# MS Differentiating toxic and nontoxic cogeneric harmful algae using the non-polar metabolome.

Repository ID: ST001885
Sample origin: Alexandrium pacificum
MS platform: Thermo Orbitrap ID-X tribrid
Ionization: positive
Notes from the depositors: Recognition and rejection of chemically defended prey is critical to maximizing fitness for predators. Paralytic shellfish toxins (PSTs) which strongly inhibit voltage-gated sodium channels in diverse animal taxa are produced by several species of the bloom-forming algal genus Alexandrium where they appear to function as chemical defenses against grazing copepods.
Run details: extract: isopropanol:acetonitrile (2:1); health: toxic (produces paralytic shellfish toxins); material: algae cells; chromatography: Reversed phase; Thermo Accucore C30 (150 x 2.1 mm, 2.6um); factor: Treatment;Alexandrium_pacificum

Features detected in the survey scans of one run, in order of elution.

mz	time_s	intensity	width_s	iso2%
703.564	396	1.9e6	3	15
726.640	396	1.9e6	3	18
892.645	396	1.2e6	3	21
701.619	396	8.9e5	3	-
1034.802	396	5.2e5	3	-
852.671	396	5.1e5	5	-
927.669	396	4.8e5	7	-
832.645	396	4.4e5	3	-
697.586	396	4.3e5	3	-
804.614	396	2.8e6	3	17
944.755	396	2.6e6	3	18
856.645	396	9.5e5	4	-
857.649	396	8.9e5	3	-
942.740	396	6.8e5	9	26
1012.818	396	6.0e5	4	-
972.786	396	5.0e5	3	-
964.724	396	4.6e5	4	-
913.747	396	4.2e5	2	-
1026.833	396	4.0e5	8	-
921.679	397	1.9e6	3	14
809.569	397	3.9e5	3	-
568.530	397	3.3e6	4	6
652.624	397	1.3e6	4	-
551.504	398	3.4e6	4	6
638.608	398	2.6e6	4	9
596.561	398	1.5e6	4	-
573.485	398	1.4e6	3	-
886.713	398	1.3e6	4	21
595.541	398	3.7e5	3	-
971.695	398	2.9e6	4	20
994.770	398	2.3e6	4	27
928.760	398	1.3e6	3	23
295.263	398	4.8e5	3	-
883.643	399	1.1e6	8	-
798.640	399	1.1e6	5	18
822.682	399	1.1e6	4	14
949.605	399	6.9e5	4	20
997.711	399	5.4e5	3	-
1369.821	399	4.6e5	3	38
666.687	399	4.3e5	5	-
1062.833	399	2.8e6	4	28
1076.849	399	2.0e6	4	31
854.687	399	7.2e5	15	-
1020.786	399	6.7e5	3	-
911.731	399	5.5e5	4	-
906.776	400	1.3e6	4	16
761.641	400	8.5e5	4	-
730.598	400	6.7e5	3	-
1144.802	400	5.6e5	4	45
1582.138	400	5.5e5	3	57
688.588	401	8.5e5	3	-
1099.709	401	8.5e5	3	25
818.630	401	6.8e5	3	-
618.525	401	6.1e5	4	-
898.714	401	1.3e6	11	25
603.532	401	6.8e5	3	-
884.646	401	6.2e5	8	-
878.745	401	5.1e5	4	-
943.743	401	3.9e5	10	-
598.577	402	2.8e6	3	8
910.692	402	2.7e6	3	-
911.617	402	2.1e6	3	16
934.692	402	2.0e6	3	32
933.270	402	8.0e5	2	-
806.687	402	7.1e5	2	-
692.583	402	7.0e5	4	-
784.624	402	6.8e5	4	-
932.734	402	5.7e5	5	-
842.630	402	4.9e5	3	-
894.661	402	2.7e6	3	-
885.671	402	1.7e6	3	-
976.739	402	1.5e6	3	-
990.755	402	1.1e6	3	-
872.698	402	9.8e5	8	-
904.761	402	9.8e5	4	-
994.722	402	7.6e5	4	-
1120.769	402	7.2e5	4	-
882.717	402	6.6e5	4	-
953.684	402	4.3e5	7	-
1122.938	402	4.0e5	4	-
948.729	403	2.8e6	8	-
975.621	403	9.0e5	5	-
884.755	403	8.9e5	3	-
698.572	403	5.0e5	3	-
954.718	403	4.5e5	7	-
751.562	403	4.3e5	25	-
768.651	403	4.1e5	6	-
806.630	403	3.1e6	3	18
742.598	403	7.0e5	4	-
1002.698	403	4.6e5	3	-
948.765	403	4.6e5	9	-
857.649	403	4.2e5	4	-
909.717	403	3.9e5	4	-
782.645	403	3.7e5	3	-
680.703	404	1.8e6	4	19
694.719	404	1.8e6	4	-
1047.818	404	1.2e6	4	-
910.714	404	5.2e5	6	-
593.598	404	2.5e6	4	11
1761.403	404	1.1e6	3	61
664.588	404	9.7e5	3	-
885.658	404	8.0e5	7	-
969.759	404	6.4e5	4	-
1026.775	404	4.6e5	6	-
962.802	405	3.0e6	4	24
812.698	405	2.1e6	4	16
1118.787	405	1.4e6	4	45
872.667	405	1.1e6	6	-
1788.421	405	8.0e5	2	-
864.672	405	6.4e5	3	-
1022.753	405	6.1e5	4	69
1038.833	405	5.0e5	4	-
1003.701	405	4.3e5	3	-
921.756	405	4.2e5	4	-
904.703	406	3.3e6	12	-
1122.785	406	2.2e6	3	-
976.817	406	1.9e6	4	23
820.703	406	7.0e5	5	-
922.713	406	6.8e5	4	-
1382.929	406	6.4e5	5	30
1020.738	406	6.0e5	3	-
1018.807	406	5.9e5	3	-
1150.886	406	4.5e5	3	-
694.577	406	3.9e5	7	-
911.691	406	3.1e6	4	-
903.564	406	2.6e6	4	-
1094.787	406	2.1e6	3	28
804.672	406	1.2e6	7	-
1235.879	406	1.0e6	2	-
1005.795	406	4.4e5	4	-
1004.791	406	4.3e5	4	-
906.740	407	1.2e6	3	96
925.733	407	1.1e6	6	-
880.724	407	1.0e6	4	-
844.645	407	8.4e5	4	-
845.649	407	7.3e5	4	-
719.559	407	6.8e5	4	-
950.781	407	6.5e5	4	-
810.640	407	6.5e5	5	-
928.757	407	4.5e5	4	-
874.750	407	4.4e5	7	-
824.698	407	3.9e5	6	-
695.581	407	3.9e5	7	-
1797.303	407	9.8e5	3	73
905.685	407	8.1e5	4	-
850.750	407	6.4e5	4	-
938.720	407	6.2e5	4	-
970.807	407	6.1e5	4	-
792.671	407	5.2e5	7	-
1823.320	407	5.0e5	2	-
1282.897	407	4.0e5	4	-
785.627	407	3.9e5	4	-
964.796	407	3.8e5	6	-
1803.263	407	3.7e5	3	-
978.755	408	3.4e6	3	-
988.818	408	3.1e6	4	21
1002.833	408	2.1e6	3	-
992.770	408	1.9e6	4	-
1254.866	408	1.9e6	3	-
959.687	408	1.8e6	4	15
856.703	408	1.6e6	12	-
647.459	408	1.2e6	3	-
1847.319	408	1.2e6	2	102
780.672	408	1.1e6	4	-
508.545	408	7.0e5	3	-
886.661	408	6.1e5	5	-
975.726	408	5.3e5	3	-
953.606	408	5.3e5	4	-
722.527	408	4.6e5	6	-
607.436	408	4.4e5	6	-
974.723	408	4.2e5	3	-
1852.274	408	4.1e5	2	100
984.823	408	3.8e5	3	-
949.711	408	3.7e5	3	-
944.755	408	2.8e6	4	19
896.677	408	2.6e6	3	-
1014.833	408	2.1e6	3	16
924.729	408	1.5e6	10	-
926.745	408	1.4e6	6	-
913.632	408	1.3e6	4	25
1192.933	408	1.2e6	4	39
915.748	408	1.1e6	3	-
766.656	408	1.1e6	3	24
988.739	408	9.7e5	3	-
974.781	408	5.5e5	7	-
688.588	408	5.4e5	3	-
836.734	408	5.3e5	4	-
979.700	408	4.8e5	6	-
776.640	408	4.1e5	4	-
697.577	408	4.0e5	4	-
974.744	409	2.6e6	7	-
822.718	409	1.3e6	4	-
740.640	409	1.0e6	4	-
1028.849	409	1.0e6	3	-
786.640	409	6.1e5	8	-
861.658	409	5.6e5	6	-
1021.826	409	5.5e5	6	-
811.643	409	5.5e5	7	-
917.579	409	2.2e6	4	25
1064.849	409	2.2e6	4	-
955.700	409	1.4e6	5	24
977.763	409	1.3e6	5	-
976.760	409	1.3e6	6	-
848.698	409	1.2e6	6	-
912.677	409	1.2e6	4	-
1079.868	409	1.1e6	4	-
1149.758	409	1.0e6	3	-
792.606	409	9.7e5	7	-
976.796	409	8.9e5	7	-
1170.818	409	8.3e5	4	-
1232.964	409	8.3e5	3	45
909.737	409	8.3e5	6	-
806.621	409	7.9e5	8	-
764.574	409	7.8e5	26	-
860.733	409	6.1e5	6	-
875.717	409	5.5e5	10	-
990.812	409	5.2e5	7	-
680.480	409	4.9e5	14	-
1534.169	409	4.5e5	3	-
1008.765	409	4.4e5	3	-
994.771	410	2.8e6	4	25
884.734	410	2.1e6	4	-
1044.771	410	1.9e6	4	26
1078.865	410	1.0e6	4	-
1006.807	410	7.6e5	4	-
1001.800	410	6.3e5	9	-
889.690	410	4.3e5	4	-
960.755	410	3.8e5	3	-
619.527	410	2.5e6	3	-
1216.065	410	2.3e6	3	33
911.674	410	1.3e6	4	-
579.535	410	1.1e6	3	-
1211.110	410	1.1e6	3	-
936.677	410	8.7e5	2	-
668.583	410	6.0e5	4	-
413.266	410	3.8e5	3	-
766.635	411	1.2e6	3	-
1007.289	411	1.2e6	3	65
640.588	411	1.2e6	3	-
764.640	411	9.4e5	5	-
806.687	411	6.5e5	13	-
848.734	411	5.5e5	4	-
732.614	411	5.2e5	3	-
1029.795	411	4.6e5	5	-
638.692	412	1.9e6	3	-
954.776	412	1.7e6	3	22
1005.715	412	1.2e6	7	-
1202.808	412	1.2e6	3	33
870.740	412	1.1e6	3	35
1024.854	412	1.0e6	3	-
940.739	412	9.1e5	4	-
834.682	412	8.1e5	3	-
750.559	412	7.5e5	17	-
910.748	412	7.5e5	5	-
708.614	412	6.9e5	3	-
1070.787	412	6.9e5	2	-
1020.822	412	6.0e5	8	-
886.713	412	5.7e5	6	-
796.645	412	5.4e5	6	-
979.780	412	5.1e5	10	-
966.812	412	4.2e5	6	-
797.706	412	4.2e5	3	-
913.690	412	4.2e5	7	-
1411.051	412	4.0e5	2	-
1028.792	412	3.8e5	11	-
872.677	412	2.9e6	4	20
1026.776	412	2.0e6	6	-
846.661	412	2.0e6	4	-
956.734	412	1.6e6	12	-
832.703	412	1.1e6	7	-
1148.801	412	9.8e5	4	-
572.561	412	8.6e5	3	-
563.587	412	8.6e5	3	-
874.714	412	8.2e5	10	-
650.692	412	6.6e5	3	-
796.703	412	4.8e5	2	-
860.697	412	4.6e5	3	-
565.567	412	3.9e5	9	-
770.687	412	3.8e5	3	-
1536.183	412	3.8e5	3	-
990.755	413	1.1e6	4	-
1070.838	413	6.5e5	5	-
1801.334	413	6.3e5	3	98
976.739	413	4.9e5	4	-
1857.309	413	4.2e5	2	-
902.744	413	1.4e6	4	86
656.583	413	1.2e6	4	-
1851.350	413	1.1e6	3	89
758.630	413	1.0e6	4	-
826.714	413	7.8e5	4	-
1751.314	413	6.0e5	4	-
1178.866	413	4.6e5	3	-
1014.812	413	4.2e5	10	-
820.645	414	3.1e6	3	13
640.624	414	2.9e6	3	-
570.546	414	2.4e6	3	-
553.519	414	2.0e6	3	-
876.729	414	1.7e6	4	-
1027.779	414	1.4e6	6	-
946.692	414	1.3e6	3	-
654.640	414	1.2e6	3	-
961.768	414	9.0e5	6	-
1749.303	414	7.5e5	2	-
862.683	414	7.4e5	3	-
690.603	414	7.2e5	4	-
1381.928	414	6.9e5	4	-
920.792	414	6.8e5	3	-
928.759	414	4.5e5	7	-
890.724	414	4.4e5	3	-
955.621	414	4.2e5	3	-
598.577	414	4.2e5	3	-
837.601	414	3.1e6	3	13
808.645	414	1.2e6	4	-
928.739	414	8.8e5	3	-
173.449	414	8.2e5	5	-
855.669	414	7.9e5	4	-
986.772	414	7.8e5	5	-
952.796	414	7.4e5	5	-
1011.784	414	6.8e5	9	-
928.797	414	5.3e5	3	-
934.807	414	4.9e5	5	-
807.691	414	4.7e5	7	-
664.708	414	4.2e5	4	-
830.687	415	2.4e6	8	-
908.734	415	1.9e6	14	-
1002.812	415	1.6e6	6	-
1016.828	415	9.7e5	7	-
887.674	415	8.6e5	3	-
1332.913	415	5.8e5	2	-
900.765	415	5.1e5	5	-
978.811	415	4.7e5	5	-
940.708	415	4.3e5	7	-
890.687	415	1.3e6	3	-
812.656	415	7.9e5	6	-
279.159	415	7.5e5	6	-
808.703	415	6.8e5	10	-
906.776	415	5.8e5	5	-
902.587	415	4.9e5	3	-
770.630	415	4.8e5	3	-
937.689	416	2.3e6	4	-
905.685	416	7.0e5	6	-
1014.755	416	6.2e5	3	-
413.266	416	5.2e5	4	-
834.718	417	2.4e6	3	-
744.593	417	2.2e6	3	14
915.648	417	2.1e6	3	17
871.574	417	1.7e6	3	15
839.674	417	9.6e5	3	-
835.642	417	8.1e5	7	-
926.745	417	2.0e6	8	-
980.770	417	2.0e6	7	-
994.786	417	1.4e6	7	-
1178.917	417	1.3e6	3	33
914.724	417	8.3e5	4	-
886.745	417	6.1e5	12	-
338.342	417	6.0e5	5	-
898.692	418	2.8e6	3	-
872.677	418	2.4e6	4	-
982.750	418	1.8e6	6	-
810.718	418	1.2e6	4	-
946.771	418	1.0e6	4	-
972.707	418	7.2e5	3	-
1382.930	418	5.7e5	6	-
901.584	418	5.2e5	4	-
738.603	418	5.2e5	3	-
1047.807	418	5.0e5	4	-
794.687	418	4.9e5	7	-
1009.769	418	4.7e5	3	-
1052.828	418	4.4e5	3	-
768.672	418	4.2e5	4	-
1116.881	418	4.0e5	3	-
1044.802	418	2.5e6	3	-
1021.805	418	2.1e6	7	-
988.739	418	1.9e6	3	-
964.739	418	1.8e6	4	-
964.721	418	1.2e6	3	-
1016.849	418	6.5e5	4	-
838.661	418	6.1e5	7	-
931.700	418	4.8e5	7	-
1880.385	418	4.6e5	2	-
923.766	418	3.8e5	6	-
1007.789	419	3.1e6	7	-
941.663	419	2.5e6	7	-
1081.308	419	1.8e6	4	66
949.790	419	8.6e5	3	-
900.699	419	8.1e5	4	-
976.818	419	6.8e5	5	-
966.746	419	6.1e5	4	-
986.781	419	4.7e5	6	-
906.688	419	4.6e5	6	-
1096.325	419	4.2e5	3	-
891.727	419	4.1e5	3	-
1043.847	419	4.0e5	6	-
1778.339	419	3.9e5	4	-
1313.047	419	3.9e5	3	-
839.616	419	3.2e6	3	-
863.696	419	1.8e6	3	-
810.661	419	1.6e6	4	19
631.564	419	1.1e6	4	-
1218.948	419	1.0e6	3	30
